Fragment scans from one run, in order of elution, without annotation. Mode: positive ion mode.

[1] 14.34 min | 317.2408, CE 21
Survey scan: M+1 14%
294.6922:12 236.0049:15 102.1276:100

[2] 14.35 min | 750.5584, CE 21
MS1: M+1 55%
750.5584:56 88.1120:100

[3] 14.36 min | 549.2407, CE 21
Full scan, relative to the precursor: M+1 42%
510.4086:49 413.2658:100 202.0898:72 100.0231:58 78.9281:49

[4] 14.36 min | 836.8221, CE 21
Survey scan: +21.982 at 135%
664.1084:84 656.7922:64 650.0543:64 607.9556:72 479.7168:76 441.1672:70 419.0124:67 372.1488:62 305.3387:62 244.1413:65 213.9789:57 192.9154:66 156.1386:100

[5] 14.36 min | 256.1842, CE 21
256.1841:100 194.0092:5 125.1073:1 88.0756:1

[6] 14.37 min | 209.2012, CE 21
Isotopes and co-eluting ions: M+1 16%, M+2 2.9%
209.2010:100 167.0341:1 149.0232:4

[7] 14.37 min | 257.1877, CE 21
257.1875:100 238.0934:1 195.0128:3 194.0100:1 189.9283:1 147.0402:1 83.0909:1

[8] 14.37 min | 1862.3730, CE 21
1121.9913:23 995.6226:34 895.2070:21 838.1974:23 801.0895:21 227.7922:20 203.0854:100 163.1061:19 155.6240:17

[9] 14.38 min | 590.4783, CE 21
562.3486:19 498.2317:16 443.5183:16 423.4764:14 388.8035:15 374.0835:16 371.0235:13 162.9071:17 102.1276:100 95.0013:14 64.0663:17

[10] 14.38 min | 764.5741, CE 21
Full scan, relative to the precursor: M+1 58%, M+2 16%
764.5734:35 102.1276:100

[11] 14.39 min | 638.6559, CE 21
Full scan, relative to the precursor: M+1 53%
538.5384:18 497.7693:12 464.1687:11 400.8852:13 395.7448:12 280.8584:14 274.2201:11 152.8958:11 146.1826:10 134.9118:12 103.1311:13 102.1277:100

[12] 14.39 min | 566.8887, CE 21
533.2746:32 430.9138:91 393.3492:26 388.4040:29 378.2747:26 328.3397:43 311.3139:62 309.3253:37 300.3091:46 283.2829:86 282.2986:54 282.2793:57 281.2950:34 206.9130:26 189.1742:29 158.9640:100 96.0575:32

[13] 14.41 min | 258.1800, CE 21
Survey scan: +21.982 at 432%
258.1789:100 196.0050:8 175.0530:3 129.9053:3 119.0253:3 114.9548:4

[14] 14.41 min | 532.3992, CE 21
417.7429:28 362.2456:30 214.8045:28 142.1227:100 82.9147:33

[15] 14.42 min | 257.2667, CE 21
257.2669:100 251.0407:1 200.9713:1 196.0052:2 195.0125:3 77.0214:1

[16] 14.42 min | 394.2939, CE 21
394.2980:20 357.7086:19 304.0720:18 286.3294:16 209.1180:36 203.0851:100 151.0286:30 150.0271:29 149.0236:28 145.8754:18 123.8733:17 120.1362:19 94.8819:16 93.8594:17 88.9827:18

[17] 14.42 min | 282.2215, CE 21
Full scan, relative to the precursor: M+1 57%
282.2216:100 219.2283:4 170.9142:4 168.8227:4 75.0434:4

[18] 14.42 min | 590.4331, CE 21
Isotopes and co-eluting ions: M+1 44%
590.4327:43 382.9962:15 372.1446:16 326.6995:14 310.7138:14 102.1276:100 88.0601:13 72.9113:17

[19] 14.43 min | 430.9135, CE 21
430.9154:20 407.3697:3 158.9640:100 98.9842:4 73.0619:3 68.0454:3 64.9774:11 60.0808:10

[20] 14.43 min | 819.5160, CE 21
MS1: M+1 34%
570.8342:35 446.4087:39 195.0183:38 156.1749:100 127.8352:38 118.8493:37

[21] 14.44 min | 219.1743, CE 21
219.1743:100 159.1974:2 114.8539:2 69.0553:2

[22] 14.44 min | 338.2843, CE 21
338.2864:100 321.3160:17 303.3040:7 256.2636:93 202.0886:7 83.0855:6

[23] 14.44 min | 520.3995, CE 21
397.2648:80 238.1850:77 197.9599:90 102.1280:100

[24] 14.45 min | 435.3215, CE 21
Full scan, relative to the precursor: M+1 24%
435.3255:100 335.9048:27 209.8071:27 106.0585:26

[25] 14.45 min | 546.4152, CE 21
373.8931:45 330.3385:51 156.1380:100

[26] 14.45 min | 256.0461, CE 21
256.0461:100 203.0850:10 194.0093:57 125.1073:8

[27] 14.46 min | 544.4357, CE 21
439.9371:68 425.8458:52 423.1617:54 227.0834:100 166.1201:55 158.9642:78 91.0951:49

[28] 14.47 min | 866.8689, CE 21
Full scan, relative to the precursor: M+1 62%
694.1124:7 363.1895:6 352.2742:6 203.0853:28 149.1363:6 117.0160:5 102.1277:100

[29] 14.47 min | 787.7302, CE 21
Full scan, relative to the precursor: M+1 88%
787.7301:100 779.8226:1 673.9243:1 624.9714:2 561.9658:1 430.9131:2 419.3853:7 369.3511:2 364.8969:1 184.0728:3 178.0266:1 167.8846:1 167.0377:1 160.1121:1 91.9720:1

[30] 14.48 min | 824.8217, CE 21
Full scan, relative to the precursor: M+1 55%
566.4325:82 551.5050:100 536.0559:87 439.8731:85 407.0982:81 330.9195:90 151.1961:77 98.0963:80

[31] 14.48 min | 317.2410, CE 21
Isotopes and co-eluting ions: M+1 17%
159.0686:11 155.1311:10 113.0063:11 102.1277:100 100.8542:9

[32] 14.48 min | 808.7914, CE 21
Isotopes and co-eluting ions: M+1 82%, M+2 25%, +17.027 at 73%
509.5004:3 369.3516:100 369.3220:5 281.8133:3 245.0312:3 243.2101:4 228.8839:3 192.9185:3 165.9417:4 148.1920:3 147.1167:6 105.1269:3

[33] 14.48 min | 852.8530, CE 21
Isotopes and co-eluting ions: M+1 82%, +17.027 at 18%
670.7150:68 664.6769:79 580.6021:65 579.5341:100 156.1087:60 128.8847:62

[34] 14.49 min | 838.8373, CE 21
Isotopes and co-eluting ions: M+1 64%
752.0452:100 744.1483:89 553.8486:86 542.9490:95 273.9090:85

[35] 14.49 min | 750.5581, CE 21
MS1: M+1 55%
750.5584:57 88.1120:100

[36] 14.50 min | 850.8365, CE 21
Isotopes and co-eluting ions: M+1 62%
850.8418:88 844.3491:70 577.5181:100 522.9628:65 412.4228:66 389.7255:62 235.1942:59 170.1541:95

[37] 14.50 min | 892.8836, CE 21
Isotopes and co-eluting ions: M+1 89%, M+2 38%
892.8902:13 449.9853:4 169.9858:4 135.0795:4 105.1018:4 102.1277:100

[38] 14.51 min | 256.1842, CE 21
256.1841:100 194.0093:6 157.0795:1 125.1073:1

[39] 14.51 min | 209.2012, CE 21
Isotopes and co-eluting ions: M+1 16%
209.2011:100 167.0338:1 149.0233:4

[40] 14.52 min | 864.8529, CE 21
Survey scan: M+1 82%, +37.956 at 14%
593.4470:56 450.8826:58 201.9022:58 184.1699:100 179.9738:45 163.1841:53 140.1195:44

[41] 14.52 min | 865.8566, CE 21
865.8651:75 793.6382:90 645.6807:87 611.4986:75 351.7729:79 293.1797:75 234.8227:94 216.1149:74 102.1277:100

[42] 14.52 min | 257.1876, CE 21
257.1875:100 196.0054:2 195.0126:3 194.0094:1 123.9677:1 119.0117:1 87.9241:1

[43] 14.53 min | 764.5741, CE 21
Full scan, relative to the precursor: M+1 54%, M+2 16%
764.5740:39 102.1276:100

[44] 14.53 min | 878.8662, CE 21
757.4509:100 665.9518:96 562.4790:96 490.7844:85 352.3714:95

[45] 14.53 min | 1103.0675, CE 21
1103.0690:100 888.1107:8 455.8893:8 413.2610:10 238.8852:9 190.9389:7 187.1042:9 186.0712:7 167.0986:7 162.2056:8

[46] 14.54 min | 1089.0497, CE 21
1089.0447:100 1000.9279:14 908.7695:13 878.8095:13 522.1626:14 490.2548:13 446.1147:14 426.5061:12 339.0012:13 302.7994:15 220.1922:12

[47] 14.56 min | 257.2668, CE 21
257.2668:100 220.9386:1 208.7954:1 195.0127:2 192.2433:1 191.0370:1 120.9378:1 106.9675:1 100.1213:1

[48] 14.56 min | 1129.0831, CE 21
1129.0868:100 1121.7825:9 1041.1825:10 985.9959:11 651.6688:9 513.9283:10 497.0506:9 378.0498:9 301.1395:9 290.3525:10 286.2036:9 203.9224:10

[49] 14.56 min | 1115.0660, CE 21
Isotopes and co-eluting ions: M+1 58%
1115.0647:100 567.8666:15 518.3970:18 148.8217:13

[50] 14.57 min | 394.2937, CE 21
321.9548:40 321.6755:40 289.7690:37 251.1844:43 209.1178:100 151.0279:58 150.0269:52 60.9635:44

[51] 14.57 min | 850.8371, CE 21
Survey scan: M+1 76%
653.6977:63 649.5630:62 647.6993:68 579.5333:100 494.5582:61 186.8191:54

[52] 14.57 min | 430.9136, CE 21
430.9136:12 410.3221:4 374.0312:3 311.2946:6 305.7848:3 248.1708:3 208.9540:4 158.9640:100 98.9843:6 64.9775:12 60.0808:11

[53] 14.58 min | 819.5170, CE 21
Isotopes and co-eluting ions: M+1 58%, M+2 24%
660.6626:95 635.5683:94 355.0087:96 242.3064:89 242.1047:97 215.7657:86 156.1743:100

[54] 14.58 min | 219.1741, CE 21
219.1743:100 203.1428:2 95.0146:2

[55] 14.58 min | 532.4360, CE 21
476.4036:24 322.9595:23 228.7759:21 142.1228:100

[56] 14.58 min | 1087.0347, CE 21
1087.0388:100 1084.7620:9 1076.8083:10 820.3765:10 639.4867:9 631.0582:9 315.9150:9 128.8436:9

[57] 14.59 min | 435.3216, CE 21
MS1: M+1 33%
435.3259:100 266.7708:24 218.9363:19 216.8491:25 152.9336:22 137.8755:18 58.9389:18

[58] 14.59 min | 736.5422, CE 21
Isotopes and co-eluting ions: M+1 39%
736.5421:100 663.4539:11 624.9859:3 607.3906:12 551.3285:9 547.3906:3 495.2685:3 441.8405:2 409.2026:3 356.9631:3 272.8367:3 223.1882:3 150.1935:3 143.0659:2

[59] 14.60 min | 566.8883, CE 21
475.0280:32 442.7822:28 430.9134:55 328.3405:72 327.3379:32 312.6907:30 311.3141:57 310.3295:31 309.3274:34 300.3091:40 299.3045:37 283.2827:91 282.2987:47 282.2789:48 281.2953:28 203.8509:24 158.9641:100 106.0297:25

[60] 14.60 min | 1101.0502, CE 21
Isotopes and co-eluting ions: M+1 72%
1101.0479:100 1039.4352:28 593.0546:29 503.5732:29 486.2283:26 379.2575:25 372.4564:23 345.3435:23 179.1181:23

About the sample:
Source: Homo sapiens; human cytomegalovirus
Instrument: Thermo Orbitrap Exploris 240
Treatment: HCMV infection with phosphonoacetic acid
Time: 72 hours post infection
Strain: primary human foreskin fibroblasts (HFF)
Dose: 100 ug/mL
Method: positive mode, reversed phase C18
Material: cultured primary fibroblast cells
Title: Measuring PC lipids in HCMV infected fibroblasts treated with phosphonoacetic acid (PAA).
